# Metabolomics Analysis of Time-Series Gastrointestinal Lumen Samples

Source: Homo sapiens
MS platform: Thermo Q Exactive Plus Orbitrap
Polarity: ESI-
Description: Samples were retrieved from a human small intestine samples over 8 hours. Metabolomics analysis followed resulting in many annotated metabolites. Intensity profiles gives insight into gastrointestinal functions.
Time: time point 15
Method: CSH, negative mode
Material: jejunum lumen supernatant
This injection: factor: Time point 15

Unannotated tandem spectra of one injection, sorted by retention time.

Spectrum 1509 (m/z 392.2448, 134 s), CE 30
# Mass,abundance
201.331,1.00
163.624,0.70
118.183,0.67
95.743,0.57
360.967,0.57

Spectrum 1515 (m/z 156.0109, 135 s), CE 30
# Mass,abundance
156.011,1.00
92.049,0.44
79.980,0.02
78.972,0.02

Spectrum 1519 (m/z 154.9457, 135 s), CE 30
# Mass,abundance
154.946,1.00
72.991,0.01

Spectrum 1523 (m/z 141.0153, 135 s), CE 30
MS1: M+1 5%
# Mass,abundance
134.184,1.00
127.905,0.98

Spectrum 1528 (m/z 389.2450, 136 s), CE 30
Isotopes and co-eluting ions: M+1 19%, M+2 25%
# Mass,abundance
201.549,1.00
221.403,0.88
297.338,0.74
337.168,0.70
297.983,0.67
175.580,0.59

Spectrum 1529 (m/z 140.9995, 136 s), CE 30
# Mass,abundance
85.273,1.00
80.794,0.94
138.237,0.93

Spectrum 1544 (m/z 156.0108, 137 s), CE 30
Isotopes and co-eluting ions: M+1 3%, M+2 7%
# Mass,abundance
156.011,1.00
92.049,0.50
79.979,0.02
78.972,0.01

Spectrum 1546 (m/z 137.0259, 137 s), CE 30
# Mass,abundance
94.979,1.00
76.968,0.10
115.487,0.07

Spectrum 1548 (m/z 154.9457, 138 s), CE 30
# Mass,abundance
154.946,1.00
72.991,0.01

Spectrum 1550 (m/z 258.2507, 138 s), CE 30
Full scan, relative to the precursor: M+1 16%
# Mass,abundance
258.251,1.00
258.186,0.01
258.317,0.01

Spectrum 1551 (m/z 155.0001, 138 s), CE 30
# Mass,abundance
72.991,1.00
119.019,0.71

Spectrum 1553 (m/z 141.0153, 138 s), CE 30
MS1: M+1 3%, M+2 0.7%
# Mass,abundance
91.534,1.00
135.803,0.88
72.018,0.81

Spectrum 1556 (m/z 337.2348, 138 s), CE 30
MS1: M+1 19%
# Mass,abundance
255.232,1.00
337.235,0.16
254.906,0.05

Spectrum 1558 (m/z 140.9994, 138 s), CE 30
# Mass,abundance
124.502,1.00
74.983,0.95
95.734,0.94

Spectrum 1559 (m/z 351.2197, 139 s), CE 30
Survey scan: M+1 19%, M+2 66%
# Mass,abundance
255.232,1.00

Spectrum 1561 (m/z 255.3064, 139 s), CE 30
# Mass,abundance
255.232,1.00
255.168,0.01
255.313,0.01
255.282,0.01
255.183,0.01
255.296,0.01

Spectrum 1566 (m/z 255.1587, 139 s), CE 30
# Mass,abundance
255.232,1.00
255.166,0.01
255.281,0.01
255.295,0.01
255.153,0.01

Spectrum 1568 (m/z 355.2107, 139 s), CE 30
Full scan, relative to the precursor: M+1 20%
# Mass,abundance
98.970,1.00
255.232,0.98
257.239,0.10
259.254,0.07
256.235,0.06
78.964,0.04
196.793,0.04

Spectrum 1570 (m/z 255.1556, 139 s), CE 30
# Mass,abundance
255.232,1.00
255.311,0.01
255.169,0.01
255.297,0.01
255.282,0.01

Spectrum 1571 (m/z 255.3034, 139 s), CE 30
# Mass,abundance
255.232,1.00
255.295,0.01
255.282,0.01
255.149,0.01

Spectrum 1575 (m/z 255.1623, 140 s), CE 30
# Mass,abundance
255.232,1.00
255.166,0.01
255.295,0.01
255.154,0.01

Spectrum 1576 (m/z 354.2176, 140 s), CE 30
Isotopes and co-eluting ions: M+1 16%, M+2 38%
# Mass,abundance
256.235,1.00
255.232,0.38
258.251,0.22
96.975,0.02

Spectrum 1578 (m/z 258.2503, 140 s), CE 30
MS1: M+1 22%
# Mass,abundance
258.251,1.00
258.186,0.01

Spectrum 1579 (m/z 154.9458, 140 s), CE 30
# Mass,abundance
154.946,1.00

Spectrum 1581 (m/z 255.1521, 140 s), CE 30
# Mass,abundance
255.232,1.00
255.296,0.01
255.282,0.01
255.148,0.01

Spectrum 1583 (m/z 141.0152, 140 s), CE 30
# Mass,abundance
127.228,1.00
115.442,0.94

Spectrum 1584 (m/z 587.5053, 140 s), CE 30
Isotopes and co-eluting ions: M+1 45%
# Mass,abundance
255.232,1.00
199.075,0.02

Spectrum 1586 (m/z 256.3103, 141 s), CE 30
# Mass,abundance
256.235,1.00
256.301,0.01

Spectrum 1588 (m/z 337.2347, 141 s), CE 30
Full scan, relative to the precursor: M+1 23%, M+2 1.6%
# Mass,abundance
255.232,1.00
337.234,0.17

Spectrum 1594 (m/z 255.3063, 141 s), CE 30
# Mass,abundance
255.232,1.00
255.295,0.01
255.151,0.01

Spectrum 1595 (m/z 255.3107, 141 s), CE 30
# Mass,abundance
255.232,1.00
255.167,0.01
255.315,0.01

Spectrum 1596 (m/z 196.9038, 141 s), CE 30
# Mass,abundance
154.946,1.00
196.901,0.96
140.492,0.84
136.606,0.83
131.522,0.78
89.131,0.77

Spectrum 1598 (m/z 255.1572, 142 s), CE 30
# Mass,abundance
196.800,1.00

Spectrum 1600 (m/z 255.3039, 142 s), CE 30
# Mass,abundance
255.232,1.00
255.297,0.01

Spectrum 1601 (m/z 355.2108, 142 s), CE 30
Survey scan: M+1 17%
# Mass,abundance
255.232,1.00
98.970,0.96
257.238,0.12
256.236,0.07
78.964,0.04

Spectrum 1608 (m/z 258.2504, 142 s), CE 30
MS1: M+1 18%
# Mass,abundance
258.251,1.00
258.184,0.01

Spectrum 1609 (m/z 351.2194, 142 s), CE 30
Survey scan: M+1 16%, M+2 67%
# Mass,abundance
255.232,1.00

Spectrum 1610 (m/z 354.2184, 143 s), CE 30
# Mass,abundance
256.235,1.00
255.232,0.34
258.251,0.08
96.975,0.03

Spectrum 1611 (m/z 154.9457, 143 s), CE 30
# Mass,abundance
154.946,1.00

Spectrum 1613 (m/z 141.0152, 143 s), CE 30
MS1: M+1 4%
# Mass,abundance
141.019,1.00

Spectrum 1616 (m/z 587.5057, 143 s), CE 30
# Mass,abundance
255.232,1.00

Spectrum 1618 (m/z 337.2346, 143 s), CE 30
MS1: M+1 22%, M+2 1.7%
# Mass,abundance
255.232,1.00
337.235,0.20
254.904,0.02

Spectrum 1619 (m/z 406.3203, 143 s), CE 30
# Mass,abundance
304.213,1.00
201.226,0.94
108.579,0.81
119.472,0.76
74.947,0.75

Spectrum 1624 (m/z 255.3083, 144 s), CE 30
# Mass,abundance
255.232,1.00
255.168,0.01
255.314,0.01

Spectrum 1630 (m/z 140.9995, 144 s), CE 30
# Mass,abundance
86.776,1.00
77.410,1.00
114.529,0.96
137.074,0.92

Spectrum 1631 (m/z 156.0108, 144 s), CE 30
# Mass,abundance
156.011,1.00
92.049,0.45
78.972,0.02
79.980,0.02
125.166,0.01

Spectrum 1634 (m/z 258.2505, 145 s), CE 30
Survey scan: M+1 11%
# Mass,abundance
258.251,1.00
216.989,0.01
206.028,0.01
107.922,0.01

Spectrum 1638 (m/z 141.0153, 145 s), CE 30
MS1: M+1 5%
# Mass,abundance
90.878,1.00
71.318,0.94
94.340,0.93
117.666,0.91
109.070,0.89
79.686,0.86

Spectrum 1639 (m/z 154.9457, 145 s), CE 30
# Mass,abundance
154.946,1.00
72.991,0.01

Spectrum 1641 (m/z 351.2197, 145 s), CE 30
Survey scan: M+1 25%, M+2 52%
# Mass,abundance
255.232,1.00
85.792,0.03

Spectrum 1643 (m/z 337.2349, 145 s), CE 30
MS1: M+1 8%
# Mass,abundance
255.232,1.00
254.906,0.30
337.235,0.19
172.957,0.05
194.939,0.03

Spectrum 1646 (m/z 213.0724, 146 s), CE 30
# Mass,abundance
149.115,1.00
147.099,0.50
142.003,0.21
93.052,0.19
92.049,0.17
157.014,0.16
141.000,0.15
136.042,0.15
137.046,0.09
156.011,0.09
148.112,0.08

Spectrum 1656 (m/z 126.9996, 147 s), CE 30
# Mass,abundance
89.190,1.00
123.369,0.97

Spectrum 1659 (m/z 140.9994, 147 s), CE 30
# Mass,abundance
70.755,1.00

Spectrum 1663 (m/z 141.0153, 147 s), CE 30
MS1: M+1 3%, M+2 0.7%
# Mass,abundance
71.938,1.00
75.098,0.97
80.054,0.96
77.929,0.94
71.933,0.86
81.972,0.79
83.021,0.78
109.024,0.73

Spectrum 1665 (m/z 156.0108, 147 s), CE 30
# Mass,abundance
156.011,1.00
92.049,0.43
79.980,0.04
78.972,0.02

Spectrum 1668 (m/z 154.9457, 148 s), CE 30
# Mass,abundance
154.946,1.00
72.991,0.01

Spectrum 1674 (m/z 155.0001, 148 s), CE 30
# Mass,abundance
72.991,1.00

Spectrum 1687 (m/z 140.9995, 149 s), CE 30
# Mass,abundance
110.927,1.00
95.795,0.96
126.006,0.96

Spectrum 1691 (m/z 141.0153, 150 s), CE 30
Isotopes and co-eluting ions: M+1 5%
# Mass,abundance
141.045,1.00
141.018,0.86
